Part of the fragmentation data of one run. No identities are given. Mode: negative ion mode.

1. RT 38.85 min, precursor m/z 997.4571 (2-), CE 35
Mass | rel. int.
608.3785 | 7
621.2589 | 3
729.9276 | 4
730.7249 | 3
737.3606 | 7
832.4430 | 3
850.7905 | 6
868.4172 | 18
890.5735 | 5
891.5234 | 17
905.2200 | 3
908.3969 | 5
926.8995 | 3
927.6211 | 2
931.2161 | 4
933.8979 | 4
939.8188 | 26
945.9833 | 4
948.5533 | 100
961.7355 | 2
966.5626 | 14
972.3018 | 3
979.3511 | 9
980.0146 | 3
1005.5984 | 10
1275.6332 | 3

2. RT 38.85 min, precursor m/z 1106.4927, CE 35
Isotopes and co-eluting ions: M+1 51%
Mass | rel. int.
903.5365 | 5
955.5782 | 4
981.5298 | 7
982.3827 | 3
995.3494 | 8
996.4072 | 4
997.4893 | 3
998.6815 | 10
999.5549 | 31
1000.5222 | 14
1001.6416 | 3
1002.5408 | 4
1014.3853 | 5
1015.4333 | 19
1016.5676 | 4
1019.2830 | 12
1020.5321 | 9
1024.6328 | 4
1025.5967 | 10
1026.6003 | 4
1041.2592 | 7
1042.6560 | 17
1043.4907 | 99
1044.4445 | 32
1045.4906 | 21
1046.5591 | 7
1058.8315 | 3
1059.4414 | 52
1060.4453 | 21
1062.3834 | 6
1063.5181 | 100
1064.6301 | 38
1071.4414 | 5
1077.7003 | 5
1089.4512 | 54
1090.5027 | 11

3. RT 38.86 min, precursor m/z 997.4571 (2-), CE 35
Mass | rel. int.
608.3029 | 3
621.4570 | 6
730.0409 | 4
737.4744 | 4
832.4656 | 2
850.4395 | 9
851.4176 | 3
868.5331 | 10
869.3981 | 2
890.7545 | 4
891.5433 | 11
892.4092 | 3
895.9423 | 4
899.7300 | 6
908.5490 | 6
918.3030 | 4
926.8256 | 9
931.1680 | 5
939.9961 | 31
940.8632 | 8
948.7429 | 100
949.6440 | 4
961.4867 | 6
979.4294 | 7
980.5817 | 6
983.3773 | 2
1005.4209 | 12
1147.4497 | 3
1275.4238 | 3
1987.8190 | 44
1995.3353 | 24

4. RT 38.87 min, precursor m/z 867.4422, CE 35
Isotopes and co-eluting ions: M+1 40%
Mass | rel. int.
322.3914 | 3
339.2875 | 12
340.3782 | 25
436.3184 | 5
437.3856 | 13
454.4366 | 18
455.3923 | 10
456.4772 | 2
541.2572 | 4
542.1772 | 3
608.4521 | 3
692.6207 | 4
698.5169 | 4
735.4938 | 3
736.4788 | 11
753.4860 | 49
754.6263 | 25
807.4459 | 5
825.4145 | 3
833.2469 | 7
834.6831 | 3
849.2751 | 2
850.4414 | 100
851.3275 | 55
852.4613 | 12
860.7233 | 2

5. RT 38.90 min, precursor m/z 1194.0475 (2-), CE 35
Mass | rel. int.
1021.6644 | 3
1030.5432 | 6
1031.1582 | 6
1043.6940 | 3
1052.8165 | 13
1097.9199 | 3
1148.3512 | 3
1156.9604 | 3
1157.6143 | 2
1163.3346 | 18
1172.3446 | 100
1176.5490 | 7
1179.2975 | 5
1481.5487 | 2
1782.6559 | 2
1800.8718 | 2

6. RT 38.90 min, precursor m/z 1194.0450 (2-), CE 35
Mass | rel. int.
1016.2988 | 2
1022.0336 | 3
1030.5862 | 6
1031.3102 | 13
1043.5023 | 2
1044.2794 | 3
1052.6357 | 12
1053.3533 | 14
1097.6484 | 3
1098.7256 | 3
1149.1909 | 2
1157.4843 | 6
1163.3307 | 29
1164.1038 | 10
1170.3373 | 2
1172.0217 | 55
1172.8041 | 100
1176.3030 | 6
1177.0933 | 2
1179.3960 | 7
1352.5656 | 2
1783.9163 | 3
1999.5549 | 10

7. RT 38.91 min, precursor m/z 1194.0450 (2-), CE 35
Mass | rel. int.
1030.5647 | 11
1043.6616 | 3
1052.5211 | 15
1154.0195 | 3
1157.1890 | 6
1163.1315 | 24
1169.9681 | 2
1172.2184 | 100
1175.9447 | 5
1179.0137 | 5
1352.7150 | 2
1782.7262 | 4
1800.7551 | 3

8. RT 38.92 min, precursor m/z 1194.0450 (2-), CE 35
Mass | rel. int.
1022.0994 | 2
1030.6399 | 2
1031.2787 | 10
1044.2336 | 3
1052.9471 | 9
1053.6791 | 9
1099.1678 | 3
1148.9224 | 2
1157.7605 | 4
1163.8115 | 22
1164.6281 | 4
1170.8772 | 3
1172.8262 | 100
1173.7272 | 16
1176.8621 | 3
1179.8378 | 5
1783.7683 | 2
1984.7566 | 4

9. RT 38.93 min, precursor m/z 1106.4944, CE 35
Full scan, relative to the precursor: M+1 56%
Mass | rel. int.
903.4308 | 2
955.6627 | 2
981.6968 | 6
995.4407 | 6
996.5499 | 4
998.8601 | 3
999.5311 | 31
1000.5535 | 17
1001.7863 | 3
1002.6415 | 3
1007.4885 | 3
1015.4392 | 18
1016.3849 | 8
1019.5093 | 14
1020.5264 | 4
1025.5190 | 5
1026.4475 | 3
1041.5013 | 7
1042.6073 | 17
1043.5046 | 83
1044.5408 | 33
1045.4047 | 14
1046.5223 | 3
1053.6368 | 3
1058.5464 | 4
1059.4211 | 41
1060.1929 | 5
1060.7986 | 7
1062.5222 | 10
1063.5071 | 100
1064.5352 | 27
1089.3798 | 37
1090.3701 | 15

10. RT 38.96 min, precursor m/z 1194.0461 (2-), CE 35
Mass | rel. int.
1021.7349 | 2
1030.7789 | 12
1052.7877 | 16
1063.2839 | 2
1097.9197 | 3
1154.3936 | 3
1157.3518 | 5
1163.3684 | 25
1172.3667 | 100
1176.2842 | 3
1179.4185 | 6
1995.1573 | 2

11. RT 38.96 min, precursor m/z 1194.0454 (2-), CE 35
Mass | rel. int.
862.4142 | 2
1030.8047 | 12
1031.5697 | 3
1043.8517 | 3
1052.5205 | 6
1053.2180 | 11
1157.8049 | 4
1163.4108 | 24
1164.1061 | 10
1172.4167 | 100
1173.1404 | 29
1176.9705 | 3
1179.3346 | 4
1352.6304 | 2
1783.8787 | 3
1801.7894 | 2

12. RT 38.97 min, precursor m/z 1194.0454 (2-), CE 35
Mass | rel. int.
862.4585 | 3
1030.6345 | 12
1052.5033 | 15
1085.2792 | 2
1157.0928 | 4
1163.1060 | 20
1172.1255 | 100
1176.1016 | 3
1179.0316 | 7
1352.6285 | 2
1782.6627 | 3
1800.5668 | 2

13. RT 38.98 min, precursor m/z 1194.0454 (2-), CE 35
Mass | rel. int.
1030.9830 | 6
1031.6101 | 3
1052.5562 | 2
1053.2786 | 12
1054.1782 | 3
1098.3318 | 2
1157.9750 | 4
1163.8153 | 24
1164.6765 | 5
1170.8074 | 2
1172.8142 | 100
1173.7046 | 11
1179.9006 | 5

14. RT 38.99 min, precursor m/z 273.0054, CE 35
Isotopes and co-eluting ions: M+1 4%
Mass | rel. int.
96.8902 | 5
148.8968 | 3
193.0569 | 100
229.0012 | 17
255.1710 | 4

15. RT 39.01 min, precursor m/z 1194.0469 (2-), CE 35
Mass | rel. int.
1030.8008 | 15
1043.8429 | 2
1052.4604 | 8
1053.1573 | 6
1097.7068 | 4
1148.2913 | 4
1157.4133 | 6
1163.2942 | 23
1170.3523 | 3
1172.3943 | 100
1176.4285 | 4
1179.2778 | 6

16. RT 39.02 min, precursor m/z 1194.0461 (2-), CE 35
Mass | rel. int.
1030.8331 | 13
1031.5555 | 4
1052.8717 | 16
1053.6912 | 2
1157.4000 | 5
1158.1680 | 2
1163.3894 | 22
1164.0663 | 7
1172.3818 | 100
1173.1313 | 24
1176.3470 | 3
1179.3514 | 5
1180.1958 | 3

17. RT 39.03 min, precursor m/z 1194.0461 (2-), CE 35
Mass | rel. int.
1030.4779 | 12
1031.1450 | 3
1043.6350 | 2
1052.6731 | 23
1063.1571 | 3
1119.4921 | 3
1148.0273 | 4
1157.0127 | 7
1163.0793 | 25
1170.0900 | 4
1170.7253 | 3
1172.0842 | 100
1172.7510 | 10
1175.9883 | 4
1179.2539 | 3
1352.7307 | 3
1481.5555 | 4
1782.8318 | 6
1800.6830 | 4

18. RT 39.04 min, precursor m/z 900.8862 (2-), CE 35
Mass | rel. int.
664.3600 | 7
681.5767 | 11
752.3319 | 8
842.9769 | 9
843.6298 | 14
852.0855 | 100
882.7758 | 2
951.3466 | 4
1022.3967 | 12
1039.4174 | 8
1137.5400 | 2
1722.8070 | 3

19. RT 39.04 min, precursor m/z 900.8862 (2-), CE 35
Mass | rel. int.
664.4128 | 4
681.4706 | 6
752.3691 | 9
753.3499 | 3
822.3226 | 2
834.4442 | 2
843.3883 | 14
844.0875 | 6
852.2015 | 100
853.0269 | 5
1022.4351 | 9
1023.5318 | 4
1039.4905 | 3
1137.4489 | 3
1722.9169 | 2

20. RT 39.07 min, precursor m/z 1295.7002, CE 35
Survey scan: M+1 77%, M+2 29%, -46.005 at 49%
Mass | rel. int.
898.7424 | 24
1213.0581 | 46
1231.5205 | 80
1237.3657 | 100
1246.2393 | 58

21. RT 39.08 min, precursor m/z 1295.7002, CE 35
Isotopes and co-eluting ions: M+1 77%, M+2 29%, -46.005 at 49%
Mass | rel. int.
990.6746 | 6
1147.2515 | 33
1170.7578 | 13
1182.6729 | 13
1218.6481 | 18
1240.7795 | 10
1249.1721 | 100
1254.6620 | 17
1271.1199 | 71
1274.0659 | 26
1276.1359 | 22
1279.4055 | 15
1281.4294 | 37

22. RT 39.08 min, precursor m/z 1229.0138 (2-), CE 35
Mass | rel. int.
542.3648 | 4
656.4312 | 4
680.4167 | 5
851.5247 | 8
957.4297 | 4
1084.7611 | 5
1123.4954 | 3
1125.9153 | 3
1134.3704 | 3
1141.0406 | 6
1146.3367 | 4
1147.3801 | 21
1150.6527 | 3
1154.2791 | 7
1158.2382 | 8
1163.3187 | 48
1164.4543 | 3
1171.5305 | 13
1172.4929 | 2
1180.2192 | 100
1186.7766 | 3
1187.5698 | 3
1190.0873 | 5
1195.0989 | 4
1196.2870 | 28
1198.5830 | 3
1203.3342 | 9
1204.1171 | 3
1206.9612 | 6
1207.6967 | 3
1209.7827 | 3
1212.2988 | 48
1307.4719 | 8
1703.6249 | 5
1817.7631 | 3
1915.7770 | 2

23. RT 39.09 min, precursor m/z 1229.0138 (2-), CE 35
Mass | rel. int.
656.3636 | 5
680.4751 | 10
851.3562 | 6
852.0074 | 7
940.4603 | 4
957.6052 | 5
1084.4924 | 4
1117.3547 | 4
1125.2539 | 4
1138.7808 | 5
1141.7715 | 4
1146.9966 | 15
1147.7489 | 16
1154.3654 | 6
1155.3010 | 4
1158.2764 | 13
1163.0725 | 27
1163.7158 | 32
1171.5110 | 14
1172.3192 | 7
1179.9799 | 41
1180.6182 | 100
1187.5857 | 6
1195.9031 | 16
1196.6580 | 24
1198.6252 | 3
1203.6245 | 12
1207.3145 | 10
1212.2797 | 58
1213.0972 | 14
1214.2308 | 4
1307.4164 | 5
1308.5500 | 4
1703.6859 | 5
1915.6945 | 4
1981.4301 | 46

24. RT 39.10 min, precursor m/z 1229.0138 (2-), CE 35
Mass | rel. int.
542.3455 | 7
656.6642 | 4
680.5505 | 6
834.4998 | 4
851.5625 | 10
908.6385 | 4
957.5621 | 5
997.6744 | 4
1084.5005 | 7
1116.6559 | 8
1125.0786 | 4
1138.3508 | 5
1141.0105 | 9
1146.1160 | 9
1147.0476 | 22
1150.0312 | 8
1154.1462 | 8
1158.1179 | 12
1163.0474 | 61
1165.1113 | 6
1171.3245 | 12
1172.2034 | 8
1180.0354 | 100
1187.6978 | 4
1190.1008 | 4
1196.0254 | 38
1196.9746 | 4
1203.6504 | 12
1207.0319 | 9
1209.6851 | 3
1212.0713 | 58
1307.5476 | 8
1613.5165 | 4
1703.7220 | 9
1711.5251 | 4
1915.6101 | 5

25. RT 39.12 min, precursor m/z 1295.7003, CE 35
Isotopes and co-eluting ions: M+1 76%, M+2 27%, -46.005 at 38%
Mass | rel. int.
525.8397 | 6
841.5652 | 10
1083.1128 | 15
1156.2545 | 23
1168.7344 | 18
1197.0815 | 40
1241.0376 | 20
1262.4911 | 100
1277.0530 | 68

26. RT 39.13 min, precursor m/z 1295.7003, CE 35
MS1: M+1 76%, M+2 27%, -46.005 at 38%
Mass | rel. int.
1097.3097 | 27
1147.8326 | 34
1247.0199 | 48
1261.5104 | 26
1263.4021 | 100
1274.5625 | 39
1278.9547 | 32

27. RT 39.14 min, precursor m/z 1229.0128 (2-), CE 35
Mass | rel. int.
656.2848 | 4
680.4479 | 3
851.5521 | 10
908.6895 | 3
957.4119 | 4
1084.5389 | 4
1116.4904 | 5
1138.6049 | 4
1141.3909 | 6
1142.4854 | 4
1147.2975 | 21
1148.0789 | 3
1150.3818 | 3
1154.4067 | 4
1155.3130 | 3
1158.2039 | 8
1163.0947 | 31
1163.7148 | 12
1170.8871 | 5
1171.4921 | 9
1172.1088 | 4
1180.1953 | 100
1186.5288 | 2
1187.6056 | 5
1190.2410 | 6
1194.8599 | 4
1196.2344 | 26
1197.5970 | 2
1203.2012 | 3
1203.9149 | 7
1207.1104 | 4
1209.6234 | 3
1212.2205 | 59
1296.7196 | 3
1307.4182 | 5
1703.6261 | 4

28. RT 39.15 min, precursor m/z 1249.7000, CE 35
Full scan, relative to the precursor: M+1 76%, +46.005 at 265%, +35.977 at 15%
Mass | rel. int.
766.6384 | 2
772.5422 | 12
791.4060 | 3
808.5229 | 20
1074.7126 | 2
1148.4761 | 3
1163.7692 | 9
1188.7014 | 5
1205.6812 | 100
1207.7822 | 28
1231.7817 | 8
1232.7130 | 19

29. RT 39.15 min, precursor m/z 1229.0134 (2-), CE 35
Mass | rel. int.
354.1743 | 3
638.9244 | 3
656.1812 | 4
680.5486 | 10
810.1412 | 4
818.5244 | 6
851.4602 | 4
932.0834 | 6
957.5122 | 8
1032.6766 | 4
1106.4268 | 7
1116.4036 | 4
1124.7732 | 11
1147.1013 | 9
1148.2114 | 5
1150.3591 | 3
1162.9983 | 28
1165.1089 | 7
1171.0093 | 22
1172.0498 | 8
1180.0667 | 68
1186.5581 | 5
1187.7039 | 6
1195.1581 | 5
1196.1238 | 15
1198.5100 | 6
1203.3000 | 20
1212.0908 | 41
1307.7235 | 6
1614.0049 | 4
1628.6509 | 3
1703.4677 | 5
1711.5735 | 7
1817.9911 | 4
1992.5775 | 13
1993.6744 | 100

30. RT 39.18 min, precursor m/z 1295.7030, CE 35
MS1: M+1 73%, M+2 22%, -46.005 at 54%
Mass | rel. int.
996.7009 | 7
1112.7839 | 61
1165.2666 | 31
1213.3188 | 100
1220.3539 | 19
1234.6924 | 17
1237.0273 | 7
1246.0054 | 14
1258.6211 | 5
1265.4568 | 3

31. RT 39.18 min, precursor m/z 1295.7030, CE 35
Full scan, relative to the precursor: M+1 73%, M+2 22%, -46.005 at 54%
Mass | rel. int.
906.7014 | 100
1088.7468 | 84
1120.1240 | 31
1175.6865 | 51
1222.9281 | 37
1253.2109 | 57
1280.0381 | 30

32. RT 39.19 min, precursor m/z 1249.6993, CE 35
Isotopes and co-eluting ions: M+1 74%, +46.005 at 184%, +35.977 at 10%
Mass | rel. int.
375.3228 | 2
488.5548 | 2
510.2607 | 3
766.6246 | 3
772.6615 | 12
808.4693 | 24
816.4877 | 3
921.5803 | 3
1074.6348 | 4
1118.7782 | 2
1148.7537 | 2
1163.8202 | 3
1188.7424 | 5
1205.7632 | 100
1207.7321 | 29
1231.6240 | 6
1232.7031 | 20

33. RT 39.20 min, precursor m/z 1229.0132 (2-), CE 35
Mass | rel. int.
542.2367 | 4
656.1501 | 3
680.5620 | 4
818.1447 | 3
851.5397 | 13
924.4296 | 2
997.5331 | 3
1084.5828 | 4
1132.2141 | 3
1139.0798 | 3
1141.0168 | 6
1147.2430 | 23
1149.7228 | 3
1154.4249 | 5
1158.1890 | 5
1163.2964 | 45
1164.2926 | 5
1171.4626 | 6
1172.5330 | 5
1180.2594 | 100
1187.4138 | 4
1189.9731 | 4
1190.6162 | 3
1195.7117 | 13
1196.5363 | 16
1197.6294 | 6
1198.6459 | 3
1203.5500 | 8
1207.3685 | 7
1208.5375 | 2
1212.2073 | 52
1296.4790 | 3
1307.7188 | 7
1703.6803 | 3
1711.8068 | 3
1915.7885 | 7

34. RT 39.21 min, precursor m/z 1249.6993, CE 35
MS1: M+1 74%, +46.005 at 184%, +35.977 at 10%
Mass | rel. int.
772.5057 | 12
773.6077 | 6
791.5694 | 3
808.5301 | 20
809.4338 | 9
869.6678 | 3
921.6678 | 5
1020.6472 | 2
1021.6930 | 2
1074.6754 | 5
1077.7085 | 3
1149.5959 | 4
1163.8015 | 7
1164.7197 | 4
1188.8080 | 5
1189.8265 | 3
1205.7463 | 100
1206.7147 | 85
1207.7139 | 23
1208.7236 | 20
1231.6768 | 4
1232.7037 | 21
1233.7312 | 16

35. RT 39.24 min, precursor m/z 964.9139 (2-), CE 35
Mass | rel. int.
752.3492 | 4
774.7565 | 2
786.6920 | 2
792.3686 | 7
795.5952 | 10
809.5287 | 10
898.8499 | 7
900.9186 | 3
907.3672 | 75
916.0234 | 100
916.6984 | 6
947.4106 | 10
1004.4539 | 2
1022.5025 | 9
1039.4617 | 6
1137.4409 | 2

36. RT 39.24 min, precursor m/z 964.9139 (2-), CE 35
Mass | rel. int.
752.3479 | 9
792.4544 | 7
795.6474 | 5
809.5406 | 10
881.5301 | 2
898.7444 | 9
900.9754 | 2
907.3430 | 54
908.0200 | 27
916.2213 | 100
947.8893 | 7
948.6677 | 3
950.8483 | 2
1022.4055 | 14
1023.4366 | 4
1039.5388 | 5
1079.5190 | 3
1137.4918 | 4

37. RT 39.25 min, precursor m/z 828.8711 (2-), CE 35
Mass | rel. int.
682.1603 | 2
730.8892 | 2
758.9938 | 5
771.1188 | 9
780.1030 | 100
988.5563 | 3
1005.5247 | 3
1578.9200 | 2

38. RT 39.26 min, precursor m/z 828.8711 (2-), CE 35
Mass | rel. int.
554.3862 | 3
731.0143 | 2
751.2789 | 2
759.2287 | 6
771.3383 | 11
772.1570 | 3
780.1928 | 100
781.0561 | 8
1005.8528 | 3

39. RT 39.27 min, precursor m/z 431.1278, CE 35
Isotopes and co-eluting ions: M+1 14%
Mass | rel. int.
152.9963 | 43
160.9769 | 2
223.1828 | 5
241.1009 | 61
251.0547 | 42
269.1061 | 2
315.1481 | 100
412.7960 | 2

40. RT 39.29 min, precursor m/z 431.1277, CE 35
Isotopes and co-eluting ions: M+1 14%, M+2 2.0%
Mass | rel. int.
152.9798 | 47
222.9377 | 7
241.0942 | 78
251.0417 | 36
315.1244 | 100
385.0513 | 3

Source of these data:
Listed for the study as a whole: food metagenome, blank sample
Mass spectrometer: LTQ-FT (Thermo Fisher Scientific)
Run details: food: Liquid milk; organism: food metagenome
Dataset: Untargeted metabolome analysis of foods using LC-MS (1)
